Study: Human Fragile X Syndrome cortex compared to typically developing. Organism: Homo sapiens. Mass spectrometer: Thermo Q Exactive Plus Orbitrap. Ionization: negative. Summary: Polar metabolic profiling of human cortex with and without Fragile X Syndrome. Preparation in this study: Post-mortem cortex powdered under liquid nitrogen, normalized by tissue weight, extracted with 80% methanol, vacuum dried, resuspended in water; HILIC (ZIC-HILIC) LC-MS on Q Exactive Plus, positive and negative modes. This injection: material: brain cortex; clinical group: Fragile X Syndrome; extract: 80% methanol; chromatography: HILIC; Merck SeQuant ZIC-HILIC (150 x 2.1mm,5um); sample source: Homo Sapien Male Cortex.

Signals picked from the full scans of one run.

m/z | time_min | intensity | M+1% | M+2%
236.938 | 11.28 | 5.2e4 | - | -
352.833 | 11.28 | 4.5e4 | - | -
134.915 | 11.28 | 4.4e4 | - | -
150.055 | 11.28 | 4.1e4 | - | -
140.974 | 11.31 | 8.9e4 | - | -
238.879 | 11.31 | 5.5e4 | - | -
230.529 | 11.31 | 4.5e4 | 24 | -
81.952 | 11.31 | 4.0e4 | - | -
358.840 | 11.31 | 3.3e4 | - | -
107.035 | 11.33 | 2.6e5 | - | -
145.050 | 11.33 | 8.6e4 | - | -
148.051 | 11.33 | 8.3e4 | - | -
134.035 | 11.33 | 6.9e4 | - | -
157.051 | 11.33 | 6.7e4 | - | -
121.051 | 11.33 | 6.5e4 | - | -
133.051 | 11.33 | 6.1e4 | - | -
105.045 | 11.33 | 5.8e4 | - | -
150.066 | 11.33 | 5.3e4 | - | -
175.062 | 11.33 | 4.7e4 | - | -
94.029 | 11.33 | 3.8e4 | - | -
121.028 | 11.36 | 3.1e5 | - | -
122.035 | 11.36 | 5.2e4 | - | -
96.984 | 11.36 | 3.5e4 | - | -
530.094 | 11.36 | 1.4e5 | 16 | 3
116.070 | 11.38 | 3.8e5 | - | -
604.071 | 11.38 | 2.1e5 | 20 | 6
372.971 | 11.38 | 1.4e5 | - | -
216.918 | 11.38 | 1.0e5 | - | -
194.936 | 11.38 | 9.2e4 | - | -
158.934 | 11.38 | 6.2e4 | - | -
336.869 | 11.38 | 5.0e4 | - | -
238.901 | 11.38 | 3.6e4 | - | -
87.007 | 11.40 | 1.4e5 | - | -
348.903 | 11.40 | 7.6e4 | 25 | 20
187.024 | 11.40 | 7.1e4 | - | -
270.926 | 11.40 | 6.6e4 | - | -
235.046 | 11.41 | 5.7e4 | - | -
462.067 | 11.41 | 4.0e4 | 14 | -
260.016 | 11.43 | 4.5e4 | - | -
174.946 | 11.48 | 1.9e5 | - | -
418.111 | 11.48 | 5.6e4 | - | -
175.024 | 11.48 | 5.2e4 | - | -
312.891 | 11.48 | 5.0e4 | - | -
216.135 | 11.50 | 1.3e5 | - | -
234.914 | 11.50 | 1.1e5 | - | -
194.946 | 11.50 | 3.7e4 | - | -
216.928 | 11.53 | 9.4e4 | - | -
124.006 | 11.53 | 3.7e4 | - | -
252.924 | 11.55 | 6.1e4 | - | -
705.154 | 11.55 | 5.9e4 | - | -
132.029 | 11.55 | 5.2e4 | - | -
259.022 | 11.55 | 3.7e4 | - | -
132.056 | 11.57 | 2.2e5 | - | -
145.050 | 11.57 | 1.4e5 | - | -
121.050 | 11.57 | 9.8e4 | - | -
186.078 | 11.57 | 5.9e4 | - | -
189.077 | 11.57 | 5.2e4 | - | -
125.035 | 11.57 | 4.1e4 | - | -
305.046 | 11.58 | 3.9e4 | - | -
131.081 | 11.60 | 3.7e5 | 7 | -
90.970 | 11.60 | 1.3e5 | - | -
162.959 | 11.60 | 3.9e4 | - | -
236.903 | 11.60 | 3.4e4 | - | -
423.091 | 11.62 | 3.4e4 | - | -
109.040 | 11.65 | 2.2e5 | - | -
145.051 | 11.65 | 1.7e5 | - | -
131.034 | 11.65 | 1.2e5 | - | -
121.051 | 11.65 | 1.1e5 | - | -
133.051 | 11.65 | 8.5e4 | - | -
175.062 | 11.65 | 6.5e4 | - | -
107.024 | 11.65 | 6.4e4 | - | -
147.067 | 11.65 | 6.0e4 | - | -
81.044 | 11.65 | 5.5e4 | - | -
144.056 | 11.65 | 5.0e4 | - | -
162.066 | 11.65 | 4.8e4 | - | -
93.008 | 11.65 | 4.3e4 | - | -
187.062 | 11.65 | 4.2e4 | - | -
198.078 | 11.65 | 4.1e4 | - | -
160.051 | 11.65 | 4.0e4 | - | -
146.071 | 11.65 | 3.5e4 | - | -
422.088 | 11.67 | 1.4e5 | - | -
338.989 | 11.67 | 1.4e5 | - | -
89.020 | 11.67 | 4.2e4 | - | -
198.917 | 11.67 | 3.6e4 | - | -
174.040 | 11.70 | 3.8e5 | - | -
404.131 | 11.70 | 1.2e5 | - | -
118.950 | 11.70 | 6.2e4 | - | -
143.107 | 11.72 | 2.1e5 | - | -
114.018 | 11.74 | 3.6e4 | - | -
129.018 | 11.77 | 3.4e5 | - | -
117.018 | 11.77 | 1.7e5 | - | -
85.028 | 11.77 | 1.7e5 | - | -
89.027 | 11.77 | 5.9e4 | - | -
107.043 | 11.77 | 5.1e4 | - | -
176.935 | 11.77 | 4.7e4 | - | -
148.043 | 11.77 | 4.3e4 | - | -
124.050 | 11.77 | 4.1e4 | - | -
86.023 | 11.77 | 3.9e4 | - | -
121.028 | 11.82 | 2.9e5 | - | -
136.949 | 11.82 | 9.1e4 | - | -
224.916 | 11.82 | 5.1e4 | - | -
304.061 | 11.82 | 4.9e4 | 7 | -
220.899 | 11.82 | 4.1e4 | - | -
143.107 | 11.84 | 2.8e5 | - | -
90.970 | 11.84 | 1.4e5 | - | -
121.051 | 11.84 | 7.0e4 | - | -
80.964 | 11.84 | 6.3e4 | - | -
131.035 | 11.84 | 6.1e4 | - | -
390.116 | 11.84 | 6.1e4 | 17 | -
196.928 | 11.84 | 4.6e4 | - | -
351.057 | 11.87 | 5.3e4 | 24 | -
159.113 | 11.89 | 1.2e5 | - | -
302.052 | 11.91 | 1.5e5 | 14 | -
176.941 | 11.91 | 8.7e4 | - | -
116.070 | 11.94 | 3.2e5 | - | -
115.002 | 11.94 | 1.9e5 | - | -
126.055 | 11.94 | 5.2e4 | - | -
134.959 | 11.94 | 4.6e4 | - | -
376.100 | 11.99 | 3.6e4 | 12 | -
267.018 | 11.99 | 4.5e4 | - | -
173.008 | 12.01 | 3.2e5 | - | -
115.002 | 12.01 | 2.5e5 | - | -
579.028 | 12.01 | 8.5e4 | - | -
116.070 | 12.04 | 3.2e5 | - | -
120.995 | 12.04 | 2.7e5 | - | -
158.943 | 12.04 | 6.8e4 | - | -
258.989 | 12.04 | 4.5e4 | - | -
100.039 | 12.04 | 3.8e4 | - | -
521.984 | 12.04 | 6.5e4 | 12 | -
109.040 | 12.06 | 2.9e5 | - | -
83.024 | 12.06 | 2.2e5 | - | -
145.051 | 12.06 | 1.8e5 | - | -
74.992 | 12.06 | 1.6e5 | - | -
91.029 | 12.06 | 1.3e5 | - | -
248.023 | 12.06 | 1.1e5 | - | -
122.035 | 12.06 | 1.1e5 | - | -
92.024 | 12.06 | 1.0e5 | - | -
131.035 | 12.06 | 9.1e4 | - | -
105.045 | 12.06 | 8.8e4 | - | -
121.051 | 12.06 | 8.3e4 | - | -
150.066 | 12.06 | 8.2e4 | - | -
107.024 | 12.06 | 7.0e4 | - | -
147.067 | 12.06 | 6.9e4 | - | -
124.050 | 12.06 | 5.9e4 | - | -
186.078 | 12.06 | 5.8e4 | - | -
110.035 | 12.06 | 5.6e4 | - | -
172.062 | 12.06 | 4.8e4 | - | -
125.035 | 12.06 | 4.6e4 | - | -
149.046 | 12.06 | 4.5e4 | - | -
160.051 | 12.06 | 4.3e4 | - | -
133.040 | 12.06 | 4.1e4 | - | -
99.019 | 12.06 | 3.5e4 | - | -
202.073 | 12.06 | 3.4e4 | - | -
204.033 | 12.09 | 1.2e5 | - | -
119.024 | 12.09 | 3.6e4 | - | -
89.020 | 12.11 | 5.3e4 | - | -
192.919 | 12.11 | 3.6e4 | - | -
116.070 | 12.13 | 3.6e5 | - | -
180.957 | 12.16 | 7.1e4 | - | -
206.996 | 12.16 | 6.9e4 | - | -
116.927 | 12.16 | 3.7e4 | - | -
294.029 | 12.18 | 6.1e4 | - | -
162.959 | 12.18 | 5.5e4 | - | -
486.203 | 12.21 | 4.8e4 | 28 | -
317.849 | 12.21 | 4.3e4 | - | -
228.932 | 12.21 | 3.5e4 | - | -
121.028 | 12.23 | 2.7e5 | - | -
323.146 | 12.24 | 7.5e4 | - | -
166.053 | 12.28 | 3.0e5 | - | -
485.199 | 12.28 | 2.1e5 | - | -
132.867 | 12.28 | 7.9e4 | - | -
575.631 | 12.28 | 4.8e4 | 37 | -
162.893 | 12.28 | 4.0e4 | - | -
188.939 | 12.28 | 3.9e4 | - | -
210.931 | 12.28 | 3.4e4 | - | -
134.864 | 12.30 | 4.2e4 | - | -
202.943 | 12.30 | 3.8e4 | - | -
597.152 | 12.30 | 3.7e4 | 54 | -
124.006 | 12.30 | 3.5e4 | - | -
240.871 | 12.33 | 2.3e5 | - | -
421.056 | 12.33 | 1.8e5 | 17 | -
238.870 | 12.33 | 1.6e5 | - | -
120.056 | 12.33 | 1.1e5 | - | -
131.035 | 12.33 | 1.1e5 | - | -
121.051 | 12.33 | 9.9e4 | - | -
118.040 | 12.33 | 9.6e4 | - | -
157.051 | 12.33 | 9.2e4 | - | -
130.040 | 12.33 | 8.9e4 | - | -
133.051 | 12.33 | 7.7e4 | - | -
144.056 | 12.33 | 5.8e4 | - | -
202.073 | 12.33 | 5.5e4 | - | -
189.077 | 12.33 | 5.4e4 | - | -
146.035 | 12.33 | 5.1e4 | - | -
173.046 | 12.33 | 4.7e4 | - | -
146.071 | 12.33 | 4.5e4 | - | -
133.040 | 12.33 | 3.9e4 | - | -
164.046 | 12.33 | 3.8e4 | - | -
195.050 | 12.33 | 3.8e4 | - | -
201.077 | 12.33 | 3.5e4 | - | -
162.959 | 12.35 | 4.7e4 | - | -
